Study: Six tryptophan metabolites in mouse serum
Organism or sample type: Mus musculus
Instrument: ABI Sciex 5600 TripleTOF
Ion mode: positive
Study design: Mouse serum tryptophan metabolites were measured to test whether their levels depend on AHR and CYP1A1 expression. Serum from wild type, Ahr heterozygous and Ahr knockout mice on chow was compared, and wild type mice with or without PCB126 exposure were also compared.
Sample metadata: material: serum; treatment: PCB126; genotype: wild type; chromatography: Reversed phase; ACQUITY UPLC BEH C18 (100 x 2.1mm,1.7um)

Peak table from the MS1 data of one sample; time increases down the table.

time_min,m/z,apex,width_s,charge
1.86,241.1543,1.4e3,12,-
1.86,213.9793,1.2e3,10,-
1.86,303.0051,4.4e2,24,-
1.86,225.0839,4.2e2,19,-
1.86,230.9836,3.8e2,21,-
1.86,269.1405,3.7e2,14,-
1.86,343.0667,2.0e2,17,-
1.90,251.0637,1.9e3,12,-
1.90,231.0839,1.9e3,12,-
1.90,154.0474,3.7e2,14,-
1.94,269.0880,2.2e3,7,-
1.94,322.1073,1.8e3,14,-
1.94,307.0445,1.5e3,14,-
1.94,560.1532,1.5e3,7,-
1.94,408.1484,6.2e2,14,-
1.94,199.0942,4.4e2,14,-
1.94,301.1611,3.2e2,10,-
1.98,127.0360,8.8e2,12,-
1.98,203.9711,7.0e2,17,-
1.98,345.0168,6.1e2,10,-
1.98,360.9907,5.5e2,12,-
1.98,338.0290,2.5e2,12,-
1.98,349.9947,2.2e2,12,-
2.02,262.0136,1.1e3,10,-
2.02,136.0388,1.1e3,12,-
2.02,175.0477,1.0e3,12,-
2.02,69.0693,6.6e2,12,-
2.02,87.0431,5.4e2,10,-
2.02,204.9787,5.2e2,10,-
2.02,431.2613,3.5e2,24,-
2.02,173.0274,3.5e2,12,-
2.02,149.0200,3.2e2,29,-
2.02,399.1097,3.0e2,14,-
2.06,391.2847,7.5e2,50,1
2.06,641.1516,4.2e2,19,-
2.06,140.0670,3.2e2,12,-
2.06,313.1455,2.6e2,26,-
2.06,154.9670,2.2e2,31,-
2.06,145.0478,2.1e2,17,-
2.06,417.2451,2.0e2,17,-
2.10,276.1442,1.2e3,55,-
2.10,308.0866,1.0e3,26,-
2.10,189.0065,3.2e2,17,-
2.10,353.0950,2.6e2,19,-
2.10,53.8439,2.4e2,31,-
2.14,155.0816,1.6e3,10,-
2.14,154.0834,1.5e3,21,-
2.14,191.0800,8.3e2,10,-
2.14,192.0884,5.7e2,12,-
2.14,374.0667,4.7e2,14,-
2.14,271.0897,4.4e2,14,-
2.14,128.9493,4.2e2,17,-
2.14,175.0844,3.5e2,10,-
2.14,161.9708,3.4e2,31,-
2.14,421.0924,3.2e2,17,-
2.14,64.0037,2.8e2,19,-
2.18,351.1807,1.6e3,10,-
2.18,128.0702,1.1e3,12,-
2.18,176.0662,8.5e2,19,-
2.18,131.6904,7.3e2,17,-
2.18,221.0923,6.1e2,10,-
2.18,447.1994,5.8e2,7,-
2.18,109.0760,5.0e2,10,-
2.18,316.1361,4.9e2,19,-
2.22,56.9416,2.3e2,52,-
2.22,605.3854,2.2e2,21,-
2.22,153.0511,1.6e2,12,-
2.26,371.1018,9.2e2,50,-
2.26,339.1564,7.1e2,31,-
2.26,387.2358,6.6e2,12,-
2.26,447.2946,4.9e2,7,-
2.26,143.9582,3.5e2,67,-
2.26,323.0050,2.8e2,14,-
2.26,367.2694,2.8e2,52,-
2.26,142.9599,2.6e2,29,-
2.26,125.9835,2.6e2,14,-
2.26,331.9526,2.5e2,14,-
2.26,371.3179,1.6e2,21,-
2.30,193.9235,2.7e2,29,-
2.30,326.0578,2.3e2,14,-
2.30,337.2218,2.2e2,14,-
2.30,475.2833,2.2e2,21,-
2.30,293.0737,1.7e2,21,-
2.30,137.9644,1.3e2,17,-
2.34,195.9124,2.6e2,43,-
2.34,318.0717,2.6e2,14,-
2.34,201.9555,2.1e2,21,-
2.34,321.0821,2.0e2,26,-
2.34,169.0461,1.7e2,36,-
2.34,258.1380,1.6e2,14,-
2.34,338.2217,1.1e2,33,-
2.38,291.9511,2.2e2,33,-
2.38,163.0764,2.0e2,38,-
2.38,467.3263,2.0e2,17,-
2.38,182.9850,1.7e2,43,-
2.38,316.1809,1.6e2,33,-
2.38,97.0285,1.6e2,21,-
2.38,334.0422,1.5e2,33,-
2.38,73.9446,1.3e2,48,-
2.38,161.0951,1.3e2,10,-
2.38,172.9560,1.1e2,38,-
2.38,156.0776,1.1e2,21,-
2.38,303.1112,9.8e1,12,-
2.38,232.9038,9.2e1,14,-
2.38,155.0684,7.0e1,10,-
2.42,129.0527,2.2e2,17,-
2.42,184.9853,1.7e2,24,-
2.42,240.1208,1.7e2,12,-
2.42,171.9925,1.2e2,38,-
2.42,157.9667,1.2e2,36,-
2.42,197.9026,7.9e1,21,-
2.46,332.9578,1.4e2,21,-
2.46,340.1599,1.4e2,29,-
2.46,124.0729,1.0e2,36,-
2.50,59.0489,3.0e2,52,-
2.50,278.5747,1.5e2,26,-
2.50,63.9990,1.2e2,21,-
2.50,374.2249,7.6e1,29,-
2.54,189.0067,1.5e2,19,-
2.54,156.0412,1.0e2,21,-
2.54,240.9689,7.9e1,17,-
2.54,75.0259,7.1e1,19,-
2.54,80.0492,6.9e1,33,-
2.58,343.0627,4.3e2,38,-
2.58,285.1315,3.7e2,67,-
2.58,243.1198,2.9e2,45,-
2.58,414.2681,1.5e2,19,-
2.58,173.0293,1.4e2,17,-
2.58,347.1592,1.1e2,29,-
2.58,245.0977,8.8e1,19,-
2.58,239.2372,8.0e1,31,-
2.58,100.9313,8.0e1,19,-
2.58,241.8844,7.9e1,17,-
2.58,226.9543,7.6e1,14,-
2.58,167.9169,7.2e1,21,-
2.62,257.2477,6.8e2,38,1
2.62,373.2196,6.6e2,36,-
2.62,162.0759,5.9e2,48,-
2.62,204.9788,3.2e2,14,-
2.62,227.0888,3.0e2,59,-
2.62,293.8513,2.6e2,17,-
2.62,280.9954,2.4e2,52,-
2.62,155.0017,2.3e2,17,-
2.62,277.1475,2.0e2,31,-
2.62,127.0366,1.9e2,21,-
2.62,615.1584,1.8e2,12,-
2.62,111.0086,1.8e2,45,-
2.62,176.9840,1.8e2,26,-
2.62,98.9611,1.8e2,57,-
2.62,256.9420,1.6e2,17,-
2.62,184.0585,1.6e2,29,-
2.62,310.8468,1.5e2,14,-
2.62,249.0449,1.3e2,14,-
2.62,216.1287,1.2e2,29,-
2.62,198.0789,1.0e2,21,-
2.62,278.8970,9.3e1,19,-
2.62,115.9394,8.0e1,21,-
2.62,245.0777,7.3e1,17,-
2.62,91.0538,7.1e1,36,-
2.62,95.9733,6.4e1,14,-
2.62,69.0440,6.2e1,19,-
2.62,121.0277,5.6e1,14,-
2.65,110.0081,5.3e2,40,-
2.65,295.1579,2.6e2,24,-
2.65,52.0055,9.2e1,19,-
2.65,281.0525,9.0e1,19,-
2.65,347.2442,8.3e1,14,-
2.69,53.0133,6.7e2,57,-
2.69,285.2787,4.1e2,59,1
2.69,217.1050,1.2e2,19,-
2.73,236.9391,1.6e2,43,-
2.73,56.0492,1.0e2,31,-
2.77,141.9582,2.1e3,64,-
2.77,97.9681,6.4e2,48,-
2.77,159.9637,1.7e2,40,-
2.77,485.1199,1.5e2,14,-
2.77,258.8868,1.5e2,26,-
2.77,511.3471,1.5e2,36,-
2.77,221.1530,1.1e2,24,-
2.77,297.0833,1.1e2,10,-
2.77,402.2148,1.0e2,26,-
2.81,285.0834,4.4e2,14,-
2.81,131.9286,4.2e2,55,-
2.81,204.1224,4.1e2,10,-
2.81,335.1265,3.7e2,45,1
2.81,210.9251,3.7e2,38,-
2.81,373.0994,3.4e2,26,-
2.81,410.2802,1.9e2,19,-
2.81,390.2556,1.8e2,24,-
2.81,101.0032,1.8e2,12,-
2.81,294.8641,1.7e2,31,-
2.81,303.8827,1.5e2,10,-
2.81,112.0060,1.5e2,38,-
2.81,249.1831,1.4e2,40,-
2.81,355.1078,1.2e2,12,-
2.81,519.1379,1.0e2,26,-
2.81,533.3298,9.5e1,12,-
2.81,109.1019,8.1e1,21,-
2.85,194.1175,1.3e3,12,-
2.85,469.1053,1.1e3,10,-
2.85,213.0645,3.6e2,29,-
2.85,162.0563,2.1e2,10,-
2.85,192.0889,1.5e2,17,-
2.85,182.0796,1.3e2,31,-
2.85,187.9239,1.0e2,33,-
2.85,214.1138,6.7e1,33,-
2.89,275.1106,8.7e2,10,-
2.89,87.0437,3.1e2,7,-
2.89,287.0734,1.5e2,12,-
2.89,820.8701,1.5e2,14,-
2.93,285.1557,7.5e2,12,-
2.93,160.0758,5.8e2,10,-
2.93,641.1541,5.8e2,19,-
2.93,211.0931,2.3e2,40,-
2.97,367.1501,1.7e3,7,-
2.97,413.1236,8.9e2,21,-
2.97,655.1715,6.9e2,14,1
2.97,328.0902,4.4e2,10,-
2.97,173.0771,4.2e2,14,-
2.97,255.1206,2.4e2,45,-
2.97,122.0960,2.1e2,14,-
2.97,387.1999,1.6e2,52,-
2.97,445.2392,1.3e2,24,-
2.97,201.0732,1.3e2,38,-
3.01,302.1717,1.7e3,7,-
3.01,192.0654,1.2e3,7,-
3.01,354.1300,6.8e2,7,-
3.01,140.0682,5.7e2,19,-
3.01,614.1661,5.1e2,19,-
3.01,413.2657,4.1e2,7,-
3.01,299.1471,3.8e2,21,-
3.01,445.2768,3.8e2,24,-
3.01,139.9644,3.4e2,14,-
3.01,431.2620,3.3e2,50,-
3.01,171.0632,2.1e2,14,-
3.01,144.0656,2.0e2,17,-
3.01,128.9702,1.9e2,33,-
3.01,81.9370,1.1e2,21,-
3.05,467.3216,2.0e2,38,-
3.05,445.1200,1.8e2,31,-
3.09,212.0888,2.3e2,17,-
3.13,241.1050,4.3e2,21,-
3.13,221.0918,3.8e2,19,-
3.13,569.3878,1.3e2,48,-
3.17,130.9660,1.6e3,12,-
3.17,114.9692,5.4e2,12,-
3.17,343.1719,5.3e2,12,-
3.17,55.0076,3.0e2,62,-
3.21,415.2318,3.0e2,12,-
3.21,663.1382,2.4e2,26,-
3.21,483.3582,1.6e2,19,-
3.25,357.1909,1.3e2,24,-
3.25,275.1640,1.2e2,19,-
3.29,127.0727,1.9e3,7,-
3.29,69.0698,1.1e3,7,-
3.29,53.0136,6.0e2,12,-
3.29,194.9862,3.5e2,10,-
3.29,52.0058,8.0e1,17,-
3.33,189.0434,1.7e3,10,-
3.33,173.0659,1.3e3,7,-
3.33,169.0180,1.1e3,10,-
3.33,199.0295,7.0e2,14,-
3.33,204.0081,6.4e2,10,-
3.33,299.0706,5.9e2,7,-
3.33,240.0556,4.7e2,12,-
3.33,56.9644,1.8e2,38,-
3.33,173.9978,1.7e2,10,-
3.33,278.5753,1.5e2,26,-
3.37,336.1322,3.0e2,19,-
3.37,547.3481,2.3e2,21,-
3.37,183.0622,2.2e2,14,-
3.37,211.0934,1.6e2,21,-
3.37,279.1799,1.5e2,24,-
3.37,214.1137,1.5e2,31,-
3.37,393.2981,1.4e2,26,-
3.37,195.1007,1.4e2,12,-
3.37,111.0101,1.3e2,21,-
3.37,385.2209,1.0e2,19,-
3.37,172.9764,8.4e1,24,-
3.37,231.1591,8.3e1,17,-
3.41,225.0734,1.6e3,10,-
3.41,185.0799,7.1e2,19,-
3.41,255.0589,6.3e2,24,-
3.41,356.1150,5.7e2,7,-
3.41,401.2127,4.8e2,10,-
3.41,200.0357,3.0e2,10,-
3.41,372.1066,2.9e2,40,-
3.41,371.2040,2.1e2,86,-
3.41,313.1418,2.1e2,14,-
3.41,279.0967,2.0e2,17,-
3.41,177.9480,1.9e2,31,-
3.41,274.1712,1.9e2,24,-
3.41,155.0691,1.8e2,19,-
3.41,158.1542,1.1e2,29,-
3.41,187.0722,8.6e1,14,-
3.45,113.0590,3.7e2,10,-
3.45,108.0806,3.5e2,7,-
3.45,355.0730,2.0e2,19,-
3.49,358.1993,9.2e1,12,-
3.49,56.9416,7.7e1,12,-
3.53,279.1346,2.2e3,10,-
3.53,217.1048,2.1e3,12,-
3.53,336.1570,3.6e2,7,-
3.53,213.0734,2.5e2,12,-
3.53,201.0738,1.0e2,19,-
3.53,80.0491,7.2e1,12,-
3.57,445.2421,1.2e2,17,-
3.57,459.2590,1.1e2,14,-
3.61,301.1620,6.0e2,164,1
3.61,339.1223,4.5e2,12,-
3.61,447.2917,3.0e2,52,-
3.61,345.1850,3.0e2,10,-
3.61,161.0945,2.7e2,26,-
3.61,239.0887,2.5e2,10,-
3.61,327.1795,2.3e2,14,-
3.61,227.0881,2.3e2,17,-
3.61,261.1311,2.3e2,14,-
3.61,142.9611,2.1e2,33,-
3.61,285.2786,2.0e2,38,-
3.61,138.9728,1.9e2,14,-
3.61,153.0534,1.8e2,29,-
3.61,187.9232,1.7e2,12,-
3.61,164.9205,1.7e2,24,-
3.61,236.9385,1.6e2,19,-
3.61,287.1480,1.5e2,24,-
3.61,216.1273,1.4e2,19,-
3.61,241.8856,8.6e1,19,-
3.61,123.9654,8.2e1,14,-
3.64,187.0950,8.7e2,10,-
3.64,475.2883,2.4e2,38,-
3.64,133.9271,2.3e2,67,-
3.64,193.9247,2.2e2,69,-
3.64,130.1595,8.7e1,14,-
3.68,254.1374,1.9e3,10,-
3.68,395.2656,2.6e2,29,-
3.68,484.1176,2.4e2,17,-
3.68,167.0698,2.2e2,10,-
3.68,387.1997,1.4e2,17,-
3.68,145.9539,1.2e2,93,-
3.68,148.9320,1.0e2,19,-
3.68,82.0138,9.0e1,19,-
3.72,327.0695,1.5e3,12,-
3.72,197.0784,6.8e2,17,-
3.72,101.0597,5.2e2,14,-
3.72,417.2473,4.9e2,33,-
3.72,274.0132,4.3e2,19,-
3.72,425.3110,4.2e2,26,-
3.72,208.9435,3.2e2,145,-
3.72,243.0845,3.1e2,14,-
3.72,56.0115,3.1e2,33,-
3.72,72.9367,2.9e2,273,-
3.72,129.0531,2.5e2,24,-
3.72,137.9627,2.0e2,19,-
3.72,181.9251,1.9e2,14,-
3.72,483.3524,1.8e2,50,-
3.72,583.4046,1.5e2,19,-
3.76,157.0832,3.6e2,40,-
3.76,251.1850,3.3e2,17,-
3.76,641.1471,1.7e2,12,-
3.76,368.2704,1.0e2,45,-
3.80,221.0922,8.6e2,14,-
3.80,249.0608,8.0e2,14,-
3.80,613.1591,3.3e2,43,-
3.80,199.0590,1.7e2,29,-
3.84,387.2382,6.7e2,10,-
3.84,820.8715,4.2e2,36,-
3.84,467.3228,4.0e2,19,-
3.84,115.9627,3.4e2,24,-
3.84,511.3449,2.9e2,17,-
3.84,445.2775,2.7e2,29,-
3.84,194.1169,1.9e2,83,-
3.84,517.2931,1.9e2,19,-
3.84,123.0433,1.6e2,14,-
3.88,413.2659,4.1e2,31,-
3.88,98.9605,3.7e2,19,-
3.88,122.0960,2.9e2,19,-
3.88,372.1016,2.6e2,90,-
3.88,221.1538,2.5e2,17,-
3.88,165.0538,2.4e2,21,-
3.88,299.1108,1.5e2,29,-
3.88,91.0134,1.2e2,17,-
3.92,155.0014,3.6e2,19,-
3.92,55.9339,3.1e2,100,-
3.92,641.1557,2.2e2,43,-
3.92,358.2030,1.5e2,36,-
3.92,215.0909,1.2e2,29,-
3.92,62.0232,9.8e1,24,-
4.00,304.1504,8.6e2,14,-
4.00,327.1780,1.3e2,17,-
4.00,390.2549,1.3e2,33,-
4.00,275.1639,9.5e1,19,-
4.00,310.2276,9.4e1,12,-
4.04,521.2225,4.2e2,7,-
4.04,194.1196,1.2e2,19,-
4.04,371.2030,1.0e2,14,-
4.04,301.0760,8.0e1,10,-
4.04,330.1982,7.7e1,19,-
4.08,179.0697,2.2e2,7,-
4.08,303.8847,6.6e1,17,-
4.12,239.0889,1.7e3,10,-
